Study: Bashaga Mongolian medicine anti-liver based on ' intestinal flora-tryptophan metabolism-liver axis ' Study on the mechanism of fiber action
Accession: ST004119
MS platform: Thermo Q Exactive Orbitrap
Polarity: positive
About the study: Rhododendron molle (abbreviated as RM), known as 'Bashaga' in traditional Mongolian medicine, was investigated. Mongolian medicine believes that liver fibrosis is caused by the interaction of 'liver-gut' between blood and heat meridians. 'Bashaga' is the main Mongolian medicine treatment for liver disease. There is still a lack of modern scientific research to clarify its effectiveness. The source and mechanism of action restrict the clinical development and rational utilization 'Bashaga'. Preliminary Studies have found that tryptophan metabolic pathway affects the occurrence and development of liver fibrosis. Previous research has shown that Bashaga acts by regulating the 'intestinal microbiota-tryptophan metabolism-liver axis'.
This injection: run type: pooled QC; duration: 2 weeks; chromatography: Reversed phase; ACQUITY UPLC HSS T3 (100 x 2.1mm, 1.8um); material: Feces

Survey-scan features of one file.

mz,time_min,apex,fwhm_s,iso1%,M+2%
251.2008,4.71,7.2e5,9,-,-
251.1644,4.71,6.3e5,11,-,-
383.3272,4.71,6.2e5,11,-,-
314.3056,4.71,5.1e5,9,-,-
461.2362,4.71,4.0e5,11,-,-
464.2838,4.71,3.2e5,13,-,-
439.2544,4.71,2.9e5,9,-,-
271.2058,4.71,2.8e5,11,-,-
133.0650,4.71,1.7e5,37,-,-
378.3118,4.74,1.6e6,9,-,-
345.0874,4.74,9.7e5,9,-,-
127.1121,4.74,3.2e5,9,-,-
293.1862,4.74,2.8e5,20,-,-
130.0655,4.74,2.8e5,9,-,-
199.9756,4.74,2.5e5,63,-,-
339.3007,4.74,2.1e5,9,-,-
299.2372,4.74,1.8e5,17,-,-
493.2936,4.74,1.7e5,20,-,-
387.2533,4.78,1.9e6,13,-,-
405.2639,4.78,1.2e6,11,20,-
165.0913,4.78,1.1e6,9,-,-
354.1913,4.78,7.7e5,9,-,-
398.2302,4.78,3.8e5,7,-,-
319.1904,4.78,1.7e5,28,-,-
480.3533,4.82,1.1e6,13,26,-
464.3205,4.82,4.7e5,15,-,-
316.2849,4.85,2.7e6,13,19,-
423.2745,4.85,1.3e6,9,-,-
255.1340,4.85,7.6e5,7,-,-
487.3424,4.85,6.2e5,28,-,-
296.2587,4.85,4.1e5,13,-,-
382.2225,4.85,3.3e5,13,-,-
422.3133,4.85,2.2e5,17,-,-
439.3211,4.89,2.6e6,15,29,-
445.3054,4.89,1.6e6,9,31,-
382.3318,4.89,5.0e5,9,-,-
405.3114,4.89,3.1e5,9,-,-
381.2619,4.89,3.1e5,52,-,-
256.3001,4.92,2.6e6,9,18,-
313.2375,4.92,2.4e6,13,22,-
473.3633,4.92,2.1e6,11,30,-
425.3416,4.92,2.0e6,11,29,-
228.1961,4.92,1.8e6,11,12,-
413.3740,4.92,1.7e6,9,25,-
309.2790,4.92,1.5e6,11,19,-
443.3524,4.92,1.4e6,20,28,-
475.3425,4.92,1.3e6,11,26,-
110.5222,4.92,6.4e5,58,-,-
593.3328,4.92,5.7e5,9,-,-
232.1334,4.92,5.2e5,11,-,-
193.1591,4.92,4.2e5,13,-,-
250.1779,4.92,4.1e5,9,-,-
367.2823,4.92,3.2e5,9,-,-
491.3740,4.92,3.2e5,9,-,-
291.2684,4.92,2.4e5,11,-,-
515.3354,4.92,2.3e5,17,-,-
231.1383,4.92,2.3e5,11,-,-
211.1696,4.92,2.0e5,9,-,-
471.3473,4.96,1.4e6,11,35,-
423.3622,4.96,1.0e6,13,-,-
617.3313,4.96,9.0e5,9,-,-
385.2375,4.96,6.7e5,13,-,-
513.3559,4.96,6.6e5,24,39,-
407.3309,4.96,5.6e5,11,31,-
483.3156,4.96,4.0e5,13,-,-
207.1747,4.96,2.9e5,13,-,-
237.1851,4.96,2.3e5,17,-,-
482.3484,4.96,2.1e5,11,-,-
363.3008,5.00,2.3e6,9,22,-
381.3118,5.00,9.4e5,9,-,-
433.3318,5.00,8.5e5,11,33,-
485.3257,5.00,6.3e5,26,38,-
412.2546,5.03,1.8e6,9,-,-
688.3750,5.03,4.5e5,17,37,-
409.2567,5.03,4.4e5,33,-,-
351.2532,5.03,3.0e5,17,-,-
693.3304,5.03,2.6e5,13,-,-
286.2742,5.03,2.3e5,11,-,-
295.1907,5.07,1.6e6,11,-,-
412.2331,5.07,8.3e5,24,-,-
272.2585,5.07,7.5e5,9,-,-
195.1019,5.07,3.6e5,9,-,-
412.2911,5.07,3.5e5,13,-,-
327.2897,5.07,2.5e5,11,-,-
310.2742,5.11,1.9e6,9,-,-
324.2019,5.11,1.5e6,13,-,-
407.2795,5.11,1.2e6,11,28,-
404.3273,5.11,9.8e5,13,23,-
292.2637,5.11,6.3e5,9,-,-
329.1574,5.11,5.5e5,13,-,-
653.2568,5.11,5.0e5,11,-,-
429.2613,5.11,3.0e5,17,-,-
307.1753,5.11,2.8e5,11,-,-
547.3248,5.11,2.0e5,67,-,-
307.2270,5.11,1.9e5,50,-,-
455.3524,5.14,2.4e6,11,36,-
473.3633,5.14,1.7e6,11,35,-
277.1800,5.14,1.3e6,13,19,-
223.1331,5.14,1.2e6,11,-,-
459.2839,5.14,1.1e6,9,-,-
437.3412,5.14,1.0e6,15,44,-
199.9881,5.14,4.9e5,275,-,-
451.3188,5.14,4.7e5,15,-,-
448.3140,5.14,1.8e5,13,-,-
428.3246,5.14,1.7e5,26,-,-
514.3224,5.18,1.6e6,13,-,-
423.3625,5.18,1.4e6,9,31,-
412.2461,5.18,1.3e6,13,15,-
437.3020,5.18,1.0e6,9,-,-
286.3105,5.18,6.6e5,6,-,-
419.2909,5.18,6.3e5,15,-,-
111.5224,5.18,5.1e5,43,-,-
519.2777,5.18,5.0e5,13,-,-
184.0032,5.18,4.9e5,177,-,-
533.3455,5.18,3.3e5,28,-,-
584.3275,5.18,3.3e5,22,-,-
424.3902,5.18,3.1e5,9,-,-
419.3297,5.18,2.5e5,15,-,-
405.3519,5.18,2.3e5,17,-,-
407.2414,5.18,1.8e5,43,-,-
167.0131,5.21,1.5e6,147,-,-
489.3207,5.21,5.9e5,11,-,-
307.2635,5.21,5.1e5,9,-,-
445.2948,5.21,5.0e5,24,-,-
529.3506,5.21,4.3e5,22,31,-
489.3578,5.21,4.3e5,37,-,-
531.3662,5.21,4.0e5,67,31,-
362.3266,5.21,4.0e5,9,-,-
473.2891,5.21,3.5e5,13,-,-
403.2477,5.21,3.4e5,15,-,-
531.3301,5.21,2.9e5,22,-,-
151.0355,5.21,2.5e5,63,-,-
413.2370,5.21,2.5e5,20,-,-
385.2740,5.21,2.2e5,65,-,-
517.3146,5.21,2.0e5,46,-,-
153.0912,5.21,2.0e5,19,-,-
135.1170,5.25,2.2e6,11,-,-
243.2108,5.25,2.1e6,9,21,-
189.1639,5.25,2.0e6,11,14,-
321.2577,5.25,2.0e6,11,20,-
247.1694,5.25,1.9e6,11,16,-
235.1694,5.25,1.5e6,13,14,-
215.1796,5.25,1.5e6,11,-,-
207.1382,5.25,1.5e6,11,-,-
118.0655,5.25,1.4e6,13,-,-
149.1327,5.25,1.4e6,11,-,-
203.1797,5.25,1.4e6,11,-,-
147.1170,5.25,1.3e6,11,-,-
229.1952,5.25,1.3e6,9,-,-
289.2164,5.25,1.3e6,11,-,-
475.3406,5.25,1.2e6,11,28,-
258.2792,5.25,1.2e6,9,-,-
133.1014,5.25,1.2e6,11,-,-
426.2333,5.25,1.1e6,9,-,-
195.1382,5.25,1.1e6,11,-,-
233.1538,5.25,1.1e6,9,-,-
181.1224,5.25,1.0e6,9,-,-
203.1432,5.25,9.9e5,11,-,-
447.2191,5.25,9.5e5,7,-,-
261.1850,5.25,9.2e5,11,-,-
488.2456,5.25,8.9e5,9,-,-
487.3043,5.25,8.6e5,13,22,-
121.1015,5.25,8.3e5,11,-,-
125.9866,5.25,8.3e5,43,-,-
257.2264,5.25,7.8e5,11,-,-
201.1640,5.25,7.5e5,15,-,-
159.1170,5.25,7.2e5,9,-,-
487.2378,5.25,7.1e5,9,-,-
501.3194,5.25,7.1e5,9,-,-
119.0859,5.25,7.0e5,11,-,-
249.1851,5.25,6.6e5,17,-,-
327.2686,5.25,6.0e5,9,-,-
187.1484,5.25,5.7e5,13,-,-
270.2793,5.25,5.4e5,13,-,-
109.1017,5.25,5.1e5,11,-,-
105.0704,5.25,4.9e5,11,-,-
167.1069,5.25,4.9e5,13,-,-
145.1014,5.25,4.9e5,15,-,-
443.2408,5.25,4.8e5,9,-,-
185.1326,5.25,4.5e5,9,-,-
193.1226,5.25,4.4e5,17,-,-
499.3035,5.25,4.3e5,15,-,-
480.3142,5.25,4.2e5,11,-,-
229.1589,5.25,4.0e5,13,-,-
481.2772,5.25,3.9e5,13,-,-
499.3399,5.25,3.6e5,13,-,-
163.1119,5.25,3.4e5,13,-,-
177.1275,5.25,3.4e5,11,-,-
535.3244,5.25,3.3e5,13,-,-
189.1275,5.25,3.2e5,17,-,-
217.1953,5.25,3.2e5,13,-,-
581.3660,5.25,2.8e5,13,-,-
679.4388,5.25,2.7e5,9,-,-
179.1068,5.25,1.8e5,32,-,-
281.2476,5.29,2.7e6,9,-,-
279.2320,5.29,2.4e6,17,21,-
344.3162,5.29,1.8e6,7,-,-
263.2371,5.29,1.3e6,9,-,-
357.2490,5.29,9.8e5,15,-,-
299.2584,5.29,9.0e5,7,-,-
